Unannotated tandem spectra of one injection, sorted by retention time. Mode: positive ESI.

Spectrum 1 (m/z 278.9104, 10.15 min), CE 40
strong (>30%): 149.024
medium (5-30%): 57.070 98.985 180.933 278.910
weak (<5%): 81.034 109.029 120.966 121.029 163.061 167.035 181.071 198.910 205.087 260.901

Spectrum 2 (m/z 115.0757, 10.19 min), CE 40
strong (>30%): 69.070 70.065 70.073 72.081 74.938 80.058 97.084 98.060 98.067
medium (5-30%): 82.928 99.922 109.859

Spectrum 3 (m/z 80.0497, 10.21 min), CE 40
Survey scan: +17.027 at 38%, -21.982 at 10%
strong (>30%): 80.050
weak (<5%): 53.039

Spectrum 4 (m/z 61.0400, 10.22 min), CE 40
strong (>30%): 61.040

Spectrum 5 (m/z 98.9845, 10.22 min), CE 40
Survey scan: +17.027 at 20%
strong (>30%): 98.984
medium (5-30%): 99.056 99.092
weak (<5%): 99.044

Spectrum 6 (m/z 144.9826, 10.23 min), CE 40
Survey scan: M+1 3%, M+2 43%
strong (>30%): 121.966
medium (5-30%): 57.525 57.576 60.011 62.929 105.265

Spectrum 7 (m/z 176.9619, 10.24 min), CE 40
strong (>30%): 98.984 149.024 158.961 176.962
medium (5-30%): 121.029
weak (<5%): 78.985 78.995 96.996 97.005 121.040 159.081 160.080

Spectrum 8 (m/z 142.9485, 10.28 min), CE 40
strong (>30%): 126.092
medium (5-30%): 109.959 119.992

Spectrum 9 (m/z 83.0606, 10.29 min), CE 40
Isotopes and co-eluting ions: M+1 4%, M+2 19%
strong (>30%): 83.061
medium (5-30%): 55.055

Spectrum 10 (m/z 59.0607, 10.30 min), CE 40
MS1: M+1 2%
strong (>30%): 59.061

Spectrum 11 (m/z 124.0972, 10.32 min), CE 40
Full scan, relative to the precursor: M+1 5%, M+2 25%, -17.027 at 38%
strong (>30%): 62.049 83.061 112.039

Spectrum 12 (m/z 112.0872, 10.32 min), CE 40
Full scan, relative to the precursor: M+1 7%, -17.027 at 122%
strong (>30%): 95.060
medium (5-30%): 75.951 112.088

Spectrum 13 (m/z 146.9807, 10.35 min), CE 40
strong (>30%): 84.045 123.965 130.050
medium (5-30%): 141.838

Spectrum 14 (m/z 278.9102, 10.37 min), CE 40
strong (>30%): 149.024
medium (5-30%): 57.070 180.933 278.912
weak (<5%): 84.081 120.966 121.029 145.957 163.967 195.957 205.086 235.005 260.899

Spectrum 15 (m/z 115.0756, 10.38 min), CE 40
strong (>30%): 69.070 70.073 72.081 74.938 80.058 97.085 98.060
medium (5-30%): 70.065

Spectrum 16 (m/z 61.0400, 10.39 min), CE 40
strong (>30%): 61.040

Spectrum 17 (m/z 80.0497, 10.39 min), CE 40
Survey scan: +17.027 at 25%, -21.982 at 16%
strong (>30%): 80.050
weak (<5%): 53.039 56.019

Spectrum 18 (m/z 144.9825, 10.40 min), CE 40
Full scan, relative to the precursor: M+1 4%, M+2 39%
strong (>30%): 121.966
medium (5-30%): 58.185 62.929 130.176 139.990

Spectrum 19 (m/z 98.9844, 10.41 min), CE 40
strong (>30%): 98.984
weak (<5%): 62.922 71.050 82.029 90.879

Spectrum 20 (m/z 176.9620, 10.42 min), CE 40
strong (>30%): 98.984 149.024 158.961 176.962
medium (5-30%): 121.029
weak (<5%): 65.039 78.985 78.995 93.033 96.995 97.005 121.039 159.081

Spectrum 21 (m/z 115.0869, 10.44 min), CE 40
strong (>30%): 69.070 70.073 72.081 74.938 80.058 97.065 97.085 98.060 108.982
medium (5-30%): 70.065

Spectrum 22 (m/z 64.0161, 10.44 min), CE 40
strong (>30%): 50.614 50.715 50.756 50.848 50.891 51.194 51.339 52.542 52.561 55.170 55.711 55.879 56.352 57.497 57.985 59.934 61.236 61.240

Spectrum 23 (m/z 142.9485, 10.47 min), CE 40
strong (>30%): 97.086 97.101 115.087 129.957

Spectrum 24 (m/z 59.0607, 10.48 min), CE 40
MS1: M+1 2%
strong (>30%): 59.061
weak (<5%): 51.997

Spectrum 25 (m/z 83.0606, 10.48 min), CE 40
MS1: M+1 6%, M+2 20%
strong (>30%): 83.061
medium (5-30%): 55.055

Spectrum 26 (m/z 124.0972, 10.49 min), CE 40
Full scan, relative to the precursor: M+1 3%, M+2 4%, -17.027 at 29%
strong (>30%): 51.017 101.109 112.867

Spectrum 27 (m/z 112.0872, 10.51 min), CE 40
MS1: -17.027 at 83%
strong (>30%): 95.060 112.087
medium (5-30%): 62.016 65.916 89.002

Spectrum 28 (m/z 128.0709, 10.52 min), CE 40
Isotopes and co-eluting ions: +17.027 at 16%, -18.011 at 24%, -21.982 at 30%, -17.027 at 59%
strong (>30%): 82.065 128.071
medium (5-30%): 55.054

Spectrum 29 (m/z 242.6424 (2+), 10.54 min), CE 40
strong (>30%): 58.065 84.081 88.039 242.642 306.218
medium (5-30%): 74.024 98.984 109.028 134.045 153.613 172.116 185.129 224.899 234.128 240.171 284.144 351.241 369.249

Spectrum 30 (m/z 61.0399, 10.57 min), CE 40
strong (>30%): 61.040

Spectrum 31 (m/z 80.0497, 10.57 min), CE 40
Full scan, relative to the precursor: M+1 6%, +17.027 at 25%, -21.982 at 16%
strong (>30%): 80.050
weak (<5%): 53.039

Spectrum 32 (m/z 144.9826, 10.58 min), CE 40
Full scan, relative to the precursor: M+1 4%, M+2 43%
strong (>30%): 121.967
medium (5-30%): 57.073 62.929

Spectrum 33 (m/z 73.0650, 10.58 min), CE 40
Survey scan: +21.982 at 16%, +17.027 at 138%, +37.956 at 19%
strong (>30%): 73.065
medium (5-30%): 55.055

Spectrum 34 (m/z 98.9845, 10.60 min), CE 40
strong (>30%): 98.984
weak (<5%): 52.083 80.083 81.045 82.029

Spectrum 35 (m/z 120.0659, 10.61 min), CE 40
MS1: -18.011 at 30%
strong (>30%): 74.060

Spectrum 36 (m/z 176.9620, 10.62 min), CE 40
strong (>30%): 98.985 149.024 158.961
medium (5-30%): 88.040 121.029 176.961
weak (<5%): 74.024 78.985 78.995 93.034 96.995 97.006 116.035 121.039 134.045

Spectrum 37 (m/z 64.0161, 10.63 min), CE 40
strong (>30%): 50.789

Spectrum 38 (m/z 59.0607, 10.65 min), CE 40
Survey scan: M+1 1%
strong (>30%): 59.061

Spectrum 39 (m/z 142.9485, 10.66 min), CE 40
strong (>30%): 74.950 75.163 97.102 101.331 105.369 137.324

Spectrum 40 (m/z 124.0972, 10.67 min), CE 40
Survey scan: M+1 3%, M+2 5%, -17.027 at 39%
strong (>30%): 52.034 112.040

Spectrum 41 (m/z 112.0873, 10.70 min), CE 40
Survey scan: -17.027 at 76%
strong (>30%): 95.061
medium (5-30%): 112.087

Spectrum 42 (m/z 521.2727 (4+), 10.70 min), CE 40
strong (>30%): 171.077 189.087 217.082 532.816 533.320 568.337 568.834 579.323 616.328 616.664 616.990 622.336 622.669
medium (5-30%): 417.254 459.280 579.659 1141.484 1165.365

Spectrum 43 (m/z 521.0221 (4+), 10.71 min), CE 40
strong (>30%): 171.077 189.087 217.083 459.281 521.021 532.816 533.313 568.328 579.322 616.334 616.665 622.337 622.674
medium (5-30%): 154.051 384.173 417.258 545.351 623.007

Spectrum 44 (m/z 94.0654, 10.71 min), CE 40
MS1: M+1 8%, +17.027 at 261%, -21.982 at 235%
strong (>30%): 94.065
weak (<5%): 64.506 65.601 86.396

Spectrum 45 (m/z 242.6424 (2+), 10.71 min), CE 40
strong (>30%): 84.081 88.040 240.171 242.643
medium (5-30%): 58.065 67.054 98.079 98.984 110.035 128.046 128.107 134.045 153.613 185.129 234.129 306.219 351.241 369.251

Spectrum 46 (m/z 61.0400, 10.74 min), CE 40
strong (>30%): 61.040
weak (<5%): 59.057

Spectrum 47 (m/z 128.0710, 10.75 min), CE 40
strong (>30%): 82.065 128.071
medium (5-30%): 65.002

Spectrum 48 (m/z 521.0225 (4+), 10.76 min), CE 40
strong (>30%): 154.050 189.087 217.082 532.815 579.320 616.321 616.668 616.999 622.339 622.667
medium (5-30%): 171.078 173.128 186.124 228.414 417.257 533.317 610.991 753.906

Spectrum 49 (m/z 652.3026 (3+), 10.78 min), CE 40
strong (>30%): 136.076 141.102 159.092 166.061 169.098 173.129 185.166 195.088 225.098 226.119 234.099 650.338 654.358 725.170 737.399 764.621 786.000 831.433

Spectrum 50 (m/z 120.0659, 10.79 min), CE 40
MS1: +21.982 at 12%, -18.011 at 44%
strong (>30%): 56.050 74.006 74.060 103.055
medium (5-30%): 86.018 96.025

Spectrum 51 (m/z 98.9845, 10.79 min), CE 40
strong (>30%): 98.984
weak (<5%): 71.049 71.061 80.973 81.045 82.029 82.066

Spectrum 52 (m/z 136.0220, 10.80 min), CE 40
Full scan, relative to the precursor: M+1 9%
strong (>30%): 136.022
medium (5-30%): 109.011

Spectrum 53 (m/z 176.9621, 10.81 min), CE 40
strong (>30%): 98.984 149.024 158.961
weak (<5%): 65.039 78.995 97.005 121.029 121.040 140.950

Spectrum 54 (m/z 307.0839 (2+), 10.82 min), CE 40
strong (>30%): 84.045 130.050
medium (5-30%): 76.022 76.040 85.040 131.046 162.022 177.033 179.049 185.038 231.044 235.022 243.044 257.078 275.568 298.571 355.075
weak (<5%): 251.140

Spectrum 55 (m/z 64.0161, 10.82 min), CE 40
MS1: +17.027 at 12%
strong (>30%): 51.442 52.305 52.487 52.941 53.411 53.857 54.268 54.633 54.982 58.955 60.015 60.497 60.596 61.337 61.583 62.196 62.284

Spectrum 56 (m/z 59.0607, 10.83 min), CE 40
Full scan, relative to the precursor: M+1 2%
strong (>30%): 59.061

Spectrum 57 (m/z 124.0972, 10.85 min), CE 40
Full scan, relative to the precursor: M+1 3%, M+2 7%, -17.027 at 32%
strong (>30%): 96.044 109.910

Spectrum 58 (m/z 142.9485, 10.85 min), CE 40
strong (>30%): 54.502 68.975 75.345 103.574

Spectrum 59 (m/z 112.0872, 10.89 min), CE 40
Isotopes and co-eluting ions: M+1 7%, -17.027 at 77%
strong (>30%): 70.066 95.061
medium (5-30%): 57.060

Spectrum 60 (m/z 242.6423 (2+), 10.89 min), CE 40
strong (>30%): 84.081 88.039 134.045 171.115 172.116 185.129 240.171 242.643 306.219 369.251
medium (5-30%): 67.055 87.879 125.107 137.608 153.613 219.975 304.207 304.242

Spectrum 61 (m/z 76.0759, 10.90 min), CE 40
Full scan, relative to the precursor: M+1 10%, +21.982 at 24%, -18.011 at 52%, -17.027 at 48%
strong (>30%): 58.066
medium (5-30%): 76.076

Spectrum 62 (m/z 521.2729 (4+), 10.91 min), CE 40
strong (>30%): 154.050 171.077 189.087 217.082 459.281 532.814 579.319 616.333 616.665 622.337 622.667 623.004
medium (5-30%): 228.823 304.220 417.259 616.998 666.022 754.409

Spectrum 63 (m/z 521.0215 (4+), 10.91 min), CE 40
strong (>30%): 171.077 189.087 217.083 417.260 516.515 532.809 533.321 568.331 616.333 616.666 622.333 622.667 717.437
medium (5-30%): 154.050 304.222 415.765 545.635 579.645

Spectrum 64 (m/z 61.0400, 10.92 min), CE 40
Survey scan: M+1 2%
strong (>30%): 61.040

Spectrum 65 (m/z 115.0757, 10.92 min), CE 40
strong (>30%): 69.070 70.065 70.073 72.081 74.938 80.058 97.065 97.084 98.061

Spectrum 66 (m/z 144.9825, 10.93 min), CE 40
strong (>30%): 121.966
medium (5-30%): 51.725 62.929 65.227 96.482 121.127 142.317

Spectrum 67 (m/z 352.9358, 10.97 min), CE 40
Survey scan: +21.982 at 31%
strong (>30%): 158.961 176.972
medium (5-30%): 98.984

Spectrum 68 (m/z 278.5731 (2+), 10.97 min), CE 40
strong (>30%): 84.045 130.050 149.024
medium (5-30%): 57.070 76.040 177.034 231.045 236.939 247.057 298.054
weak (<5%): 84.081 85.048 122.027 205.086 235.021 251.070 261.548 270.059

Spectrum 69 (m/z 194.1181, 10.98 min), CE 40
strong (>30%): 72.081 158.961 176.972
medium (5-30%): 71.073 98.984 123.011 135.044 147.081 194.115
weak (<5%): 56.050 58.065 59.049 70.065

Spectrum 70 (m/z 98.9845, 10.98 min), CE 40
strong (>30%): 98.984
weak (<5%): 82.029

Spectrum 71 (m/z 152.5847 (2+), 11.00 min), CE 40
strong (>30%): 59.050 70.065 73.065 84.045 135.102 175.119
medium (5-30%): 56.050 60.056 79.055 85.029 89.060 93.070 107.086 111.081 112.087 116.071 121.068 158.093

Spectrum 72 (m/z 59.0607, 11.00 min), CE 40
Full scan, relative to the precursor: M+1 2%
strong (>30%): 59.061
weak (<5%): 55.030 57.041

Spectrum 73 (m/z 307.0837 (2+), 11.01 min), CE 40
strong (>30%): 84.045 130.050
medium (5-30%): 76.022 76.039 131.045 162.022 177.033 179.049 185.039 231.044 235.021 243.044 257.077 275.569 298.571 307.083 355.075
weak (<5%): 131.994

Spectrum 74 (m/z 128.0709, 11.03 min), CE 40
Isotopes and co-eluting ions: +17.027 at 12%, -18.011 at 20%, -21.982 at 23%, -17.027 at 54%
strong (>30%): 82.065 128.071
medium (5-30%): 68.998 69.070 82.989

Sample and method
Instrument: Thermo Q Exactive HF-X Orbitrap
Study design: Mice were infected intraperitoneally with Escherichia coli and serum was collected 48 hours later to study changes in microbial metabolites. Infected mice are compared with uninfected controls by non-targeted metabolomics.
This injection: method: positive ion data-dependent MS/MS; run type: pooled QC; material: Blood (serum); chromatography: HILIC; SeQuant ZIC- pHILIC (150 x 2.1mm,5um)
Title: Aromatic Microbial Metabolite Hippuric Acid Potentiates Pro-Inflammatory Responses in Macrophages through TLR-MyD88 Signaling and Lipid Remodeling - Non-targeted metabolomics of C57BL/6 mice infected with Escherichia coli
